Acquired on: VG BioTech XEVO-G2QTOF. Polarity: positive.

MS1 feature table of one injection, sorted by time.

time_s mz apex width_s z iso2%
44 217.956 3.2e2 1 - -
44 384.932 4.9e2 1 - -
44 263.934 4.3e2 2 - -
44 427.910 3.5e2 0 - -
44 411.925 3.2e2 2 - -
44 265.934 3.7e2 2 - -
44 383.928 3.7e2 1 - -
44 255.944 3.1e2 2 - -
44 641.888 2.9e2 2 - -
44 654.864 2.7e2 1 - -
44 384.922 6.1e2 1 - -
44 540.880 4.6e2 2 - -
44 105.004 4.5e2 4 - -
44 382.925 5.4e2 2 - -
44 328.900 5.2e2 2 - -
44 218.986 4.0e2 1 - -
44 639.899 3.0e2 2 - -
44 442.876 4.2e2 2 - -
44 270.950 3.7e2 3 - -
44 400.905 3.0e2 1 - -
45 556.856 3.0e2 1 - -
45 540.890 2.7e2 1 - -
45 240.969 3.4e2 1 - -
45 243.003 3.3e2 1 - -
45 217.952 3.3e2 1 - -
45 129.040 3.1e2 1 - -
45 412.919 3.0e2 1 - -
45 149.954 5.1e2 4 - -
45 296.942 3.2e2 2 - -
45 115.105 3.0e2 2 - -
45 267.927 2.6e2 1 - -
45 151.950 2.7e2 3 - -
45 141.959 4.6e2 1 - -
45 102.033 3.9e2 3 - -
45 200.941 4.3e2 1 - -
45 399.003 3.2e2 0 - -
46 287.060 3.3e2 1 - -
46 285.024 2.9e2 1 - -
46 130.087 6.1e2 1 - -
46 369.172 3.8e2 1 - -
46 217.046 2.8e2 1 - -
46 158.963 3.0e2 1 - -
46 156.076 2.7e2 1 - -
46 147.113 6.0e2 2 - -
46 129.138 4.4e2 2 - -
46 201.070 5.0e2 1 - -
46 350.886 4.5e2 1 - -
47 520.808 2.9e2 1 - -
47 422.930 3.1e2 1 - -
47 366.863 3.1e2 1 - -
47 534.787 2.9e2 1 - -
47 408.953 4.0e2 1 - -
47 450.825 3.1e2 1 - -
47 518.809 3.8e2 1 1 -
47 322.992 3.8e2 1 - -
47 112.008 3.5e2 0 - -
47 324.867 2.9e2 1 - -
47 406.826 4.3e2 1 - -
47 574.875 3.3e2 1 - -
47 658.716 2.7e2 2 - -
47 572.754 5.3e2 1 - -
47 422.937 2.9e2 1 - -
47 338.843 4.6e2 2 - -
47 211.009 3.3e2 1 - -
48 490.788 5.5e2 2 - -
48 504.770 3.6e2 2 - -
48 742.678 3.4e2 1 - -
48 824.639 3.0e2 1 - -
48 630.815 6.0e2 1 - -
48 656.713 4.6e2 0 - -
48 742.687 2.9e2 1 - -
48 448.983 2.8e2 1 - -
48 794.629 5.4e2 1 - -
48 740.675 4.8e2 1 - -
48 378.930 3.6e2 2 - -
48 574.761 2.9e2 0 - -
48 390.945 4.7e2 1 - -
48 420.809 3.9e2 1 - -
48 642.840 2.7e2 1 - -
48 824.648 2.6e2 1 - -
48 1132.467 5.7e2 1 - -
48 1050.495 3.0e2 0 - -
48 442.799 3.6e2 1 - -
49 544.857 5.9e2 2 - -
49 1130.474 4.3e2 1 1 -
49 630.691 3.3e2 2 - -
49 274.876 3.2e2 2 - -
49 966.527 2.9e2 1 - -
49 502.910 2.7e2 1 - -
49 459.774 5.0e2 1 - -
49 376.810 4.6e2 2 - -
49 210.884 3.9e2 1 - -
49 1046.511 6.0e2 1 - -
49 132.129 3.0e2 1 - -
49 543.732 5.5e2 1 - -
49 1089.485 4.3e2 1 1 46
49 1134.454 3.1e2 1 - -
49 879.572 3.1e2 1 - -
49 962.572 2.8e2 1 - -
49 1384.356 2.8e2 1 - -
49 293.846 2.6e2 1 - -
49 1047.500 4.0e2 1 - -
49 545.741 3.9e2 1 - -
49 296.805 3.8e2 1 - -
49 1005.521 3.8e2 1 1 32
49 1216.426 3.7e2 2 - -
49 921.567 3.6e2 1 - -
49 1132.495 3.5e2 1 - -
49 922.555 2.6e2 1 1 -
49 207.891 5.4e2 3 - -
49 1050.517 3.6e2 1 - -
49 968.505 3.5e2 1 - -
49 1218.424 2.6e2 2 - -
49 214.849 5.4e2 1 - -
49 718.610 5.3e2 1 - -
49 1050.496 4.4e2 1 - -
49 223.022 3.4e2 1 - -
49 628.715 2.9e2 2 - -
49 884.561 2.7e2 1 - -
49 802.571 3.1e2 1 - -
49 461.771 2.7e2 1 - -
49 716.644 2.7e2 1 - -
49 504.920 3.7e2 1 - -
49 487.794 2.7e2 1 - -
50 548.691 6.3e2 1 - -
50 550.694 3.4e2 1 - -
50 351.882 3.1e2 2 - -
50 231.989 5.8e2 3 - -
50 603.771 4.2e2 1 - -
50 571.754 3.4e2 1 - -
50 466.736 3.1e2 1 - -
50 754.802 2.8e2 1 - -
50 517.810 5.9e2 2 - -
50 571.766 5.3e2 1 - -
50 463.094 5.2e2 1 - -
50 508.876 3.7e2 1 - -
50 419.964 3.6e2 1 - -
50 215.072 6.0e2 1 - -
50 670.854 4.9e2 2 - -
50 517.800 4.4e2 1 - -
50 460.860 3.1e2 1 - -
50 554.659 3.0e2 1 - -
50 547.056 2.7e2 1 - -
50 376.895 4.7e2 1 - -
50 280.822 4.4e2 0 - -
50 477.990 4.1e2 1 - -
50 424.917 3.7e2 1 - -
50 508.882 3.3e2 1 - -
50 547.063 3.0e2 1 - -
50 421.040 6.4e2 1 - -
50 418.730 5.4e2 1 - -
50 306.953 4.9e2 1 - -
50 282.818 3.3e2 1 - -
51 355.853 3.0e2 1 - -
51 153.950 3.0e2 1 - -
51 447.976 2.8e2 1 - -
51 195.065 5.0e2 1 - -
51 351.973 5.0e2 1 - -
51 324.963 4.6e2 1 - -
51 326.959 3.6e2 1 - -
51 365.989 5.3e2 1 - -
51 247.914 5.2e2 2 - -
51 393.002 5.1e2 1 - -
51 114.894 3.5e2 1 - -
51 386.732 3.4e2 1 - -
51 425.141 2.7e2 0 - -
51 355.846 4.4e2 1 - -
51 105.108 3.9e2 1 - -
51 349.006 3.8e2 1 - -
51 407.018 3.6e2 1 - -
51 386.966 5.1e2 2 - -
51 387.186 4.1e2 1 - -
51 209.956 4.0e2 2 - -
51 133.063 3.2e2 1 - -
51 397.101 2.7e2 1 - -
51 396.875 4.0e2 1 - -
51 207.209 3.6e2 1 - -
51 494.857 3.0e2 1 - -
51 297.075 2.7e2 1 - -
52 112.896 4.9e2 2 - -
52 484.946 2.6e2 2 - -
52 157.110 5.9e2 2 - -
52 106.050 5.1e2 1 - -
52 156.077 4.2e2 3 - -
52 358.923 4.0e2 1 - -
52 399.146 3.0e2 1 - -
52 245.182 3.0e2 1 - -
52 381.083 4.3e2 0 - -
52 298.064 3.9e2 1 - -
52 224.984 2.9e2 1 - -
52 134.045 5.8e2 2 - -
52 449.735 4.4e2 0 - -
52 484.937 3.6e2 1 - -
52 116.033 3.5e2 1 - -
52 448.762 3.0e2 1 - -
52 105.111 5.8e2 2 - -
52 348.777 5.3e2 1 - -
52 171.017 4.3e2 2 - -
52 414.753 4.0e2 1 - -
52 208.971 5.9e2 1 - -
52 187.028 4.1e2 1 - -
52 304.153 3.8e2 2 - -
52 240.870 3.5e2 0 - -
52 313.799 3.4e2 1 - -
52 376.802 2.7e2 1 - -
52 431.999 2.7e2 2 - -
52 459.871 2.6e2 1 - -
52 411.780 4.0e2 1 - -
52 348.782 3.9e2 1 - -
53 249.039 4.8e2 1 - -
53 176.897 4.8e2 2 - -
53 582.691 3.2e2 1 - -
53 279.049 2.8e2 1 - -
53 381.081 5.5e2 3 - -
53 265.113 2.9e2 1 - -
53 139.915 6.1e2 2 - -
53 120.066 4.9e2 3 - -
53 252.975 5.8e2 2 - -
53 102.056 3.5e2 3 - -
53 261.038 3.0e2 1 - -
53 222.990 6.0e2 1 - -
54 335.077 2.7e2 2 - -
54 247.059 4.3e2 2 - -
54 223.972 2.8e2 1 - -
54 176.104 5.3e2 2 - -
54 348.777 3.0e2 1 - -
54 220.028 2.8e2 2 - -
54 213.071 3.9e2 1 - -
54 220.033 2.9e2 1 - -
54 215.019 5.5e2 3 - -
54 176.894 3.0e2 1 - -
54 189.140 2.9e2 1 - -
55 122.071 4.1e2 2 - -
55 249.037 3.0e2 2 - -
55 261.045 2.6e2 1 - -
55 335.071 3.2e2 1 - -
55 116.071 2.8e2 1 - -
55 247.060 4.9e2 1 - -
55 145.049 6.1e2 2 - -
55 281.108 2.7e2 1 - -
56 247.057 3.9e2 1 - -
56 407.905 5.4e2 1 - -
56 372.920 2.7e2 1 - -
56 299.118 3.4e2 2 - -
56 237.019 4.7e2 1 - -
56 353.085 3.7e2 2 - -
56 205.078 3.1e2 1 - -
56 159.074 4.5e2 2 - -
56 760.061 3.3e2 1 - -
56 273.977 2.7e2 1 - -
57 176.105 6.1e2 1 - -
57 301.101 2.6e2 1 - -
57 176.118 4.0e2 1 - -
57 662.081 3.4e2 1 1 -
57 821.199 3.3e2 1 - -
57 400.141 3.2e2 0 - -
57 301.110 3.5e2 1 - -
57 191.103 5.0e2 2 - -
57 205.083 5.1e2 2 - -
57 372.116 3.8e2 1 - -
57 467.040 3.6e2 0 - -
57 263.021 3.0e2 1 - -
57 328.121 5.8e2 2 - -
57 175.104 4.8e2 1 - -
57 344.119 3.8e2 1 - -
58 671.069 5.5e2 2 - -
58 478.004 4.1e2 1 - -
58 539.131 4.1e2 1 - -
58 394.128 3.1e2 1 - -
58 163.059 3.3e2 1 - -
58 129.018 3.2e2 2 - -
58 325.116 3.0e2 1 - -
58 128.051 3.7e2 2 - -
58 235.093 3.2e2 2 - -
58 634.115 2.9e2 1 1 -
58 613.162 2.7e2 2 - -
58 124.040 5.6e2 1 - -
58 473.162 4.9e2 1 - -
58 337.091 4.6e2 1 - -
58 372.122 4.4e2 1 - -
58 527.190 3.1e2 1 - -
58 301.106 4.4e2 1 - -
58 238.039 4.0e2 1 - -
58 458.186 4.0e2 2 - -
58 461.996 3.1e2 2 - -
58 177.061 3.1e2 4 - -
58 279.048 2.9e2 1 - -
58 671.058 2.7e2 1 - -
58 539.139 6.4e2 1 - -
58 133.063 6.3e2 1 - -
58 203.151 6.0e2 4 - -
58 325.078 3.4e2 1 - -
58 591.075 3.3e2 1 - -
58 145.049 5.1e2 3 - -
58 382.081 5.1e2 1 - -
58 246.061 3.1e2 1 - -
58 584.121 3.6e2 1 1 37
58 586.180 3.0e2 1 - -
59 438.056 5.0e2 2 - -
59 555.128 3.3e2 1 - -
59 199.065 2.7e2 1 - -
59 348.070 5.0e2 3 - -
59 372.117 4.7e2 1 - -
59 132.048 4.6e2 1 - -
59 328.124 3.9e2 2 - -
59 439.153 2.7e2 1 - -
59 313.133 6.0e2 1 - -
59 129.036 2.9e2 1 - -
59 591.120 4.0e2 1 - -
59 585.113 3.5e2 2 - -
59 276.003 3.3e2 2 - -
59 477.024 3.3e2 2 - -
59 244.098 5.0e2 1 - -
59 118.033 4.1e2 1 - -
59 370.168 3.5e2 1 - -
59 482.102 2.8e2 0 - -
59 163.063 2.7e2 2 - -
59 189.040 3.7e2 2 - -
59 301.112 3.0e2 1 - -
59 504.166 2.8e2 1 - -
59 397.060 6.1e2 1 - -
59 327.129 5.0e2 1 - -
59 555.142 4.8e2 1 - -
59 309.088 3.1e2 1 - -
59 323.074 3.0e2 1 - -
60 131.032 4.2e2 1 - -
60 382.081 5.7e2 1 - -
60 325.081 3.1e2 1 - -
60 383.084 4.4e2 1 - -
60 146.063 4.0e2 3 - -
60 343.126 4.1e2 1 - -
60 174.078 3.9e2 2 - -
60 460.204 3.1e2 2 - -
60 128.054 3.5e2 2 - -
60 461.998 3.4e2 0 - -
60 203.150 3.1e2 1 - -
60 310.096 3.1e2 1 - -
60 337.092 2.9e2 1 - -
60 407.113 2.9e2 1 - -
60 157.014 2.8e2 2 - -
60 555.132 3.3e2 1 - -
60 312.133 5.2e2 1 - -
60 745.136 3.9e2 1 - -
61 397.055 4.0e2 1 - -
61 344.091 3.5e2 1 - -
61 313.144 6.4e2 1 - -
61 664.119 2.7e2 1 - -
61 302.142 2.8e2 1 - -
61 342.133 2.8e2 1 - -
61 233.056 2.7e2 1 - -
61 127.041 5.3e2 1 - -
61 250.017 4.1e2 0 - -
62 513.965 3.8e2 1 - -
62 175.025 3.5e2 4 - -
62 189.043 2.7e2 2 - -
62 230.992 3.6e2 3 - -
62 476.010 3.6e2 3 - -
63 176.120 2.9e2 4 - -
63 250.014 2.7e2 3 - -
64 104.107 4.5e2 3 - -
64 476.017 3.8e2 1 - -
64 263.087 6.2e2 3 - -
64 127.039 2.7e2 3 - -
64 133.062 3.1e2 1 - -
64 263.015 4.6e2 0 - -
64 396.052 4.0e2 1 - -
64 230.993 3.5e2 1 - -
64 258.114 3.0e2 1 - -
65 127.037 3.0e2 1 - -
65 503.154 3.7e2 1 - -
65 133.060 3.6e2 4 - -
65 261.040 3.2e2 1 - -
65 175.023 4.7e2 2 - -
65 263.016 4.8e2 1 - -
66 212.057 4.0e2 4 - -
66 131.033 4.5e2 3 - -
67 258.112 3.0e2 2 - -
67 233.060 4.6e2 2 - -
67 189.040 4.4e2 1 - -
67 230.991 2.8e2 2 - -
67 381.076 3.7e2 1 - -
68 346.045 4.6e2 2 - -
68 358.100 2.8e2 1 - -
68 172.978 3.1e2 1 - -
68 131.035 4.8e2 2 - -
69 230.991 3.9e2 0 - -
69 263.019 3.7e2 1 - -
69 263.015 3.9e2 2 - -
70 310.085 4.1e2 1 - -
70 189.041 3.5e2 1 - -
70 234.024 3.3e2 1 - -
70 157.014 2.9e2 3 - -
70 141.958 6.3e2 1 1 -
70 310.091 3.8e2 2 - -
71 193.930 2.7e2 1 - -
71 129.018 3.0e2 1 - -
71 233.058 2.8e2 3 - -
71 162.021 2.8e2 4 - -
72 157.014 2.8e2 1 - -
72 141.018 3.3e2 3 - -
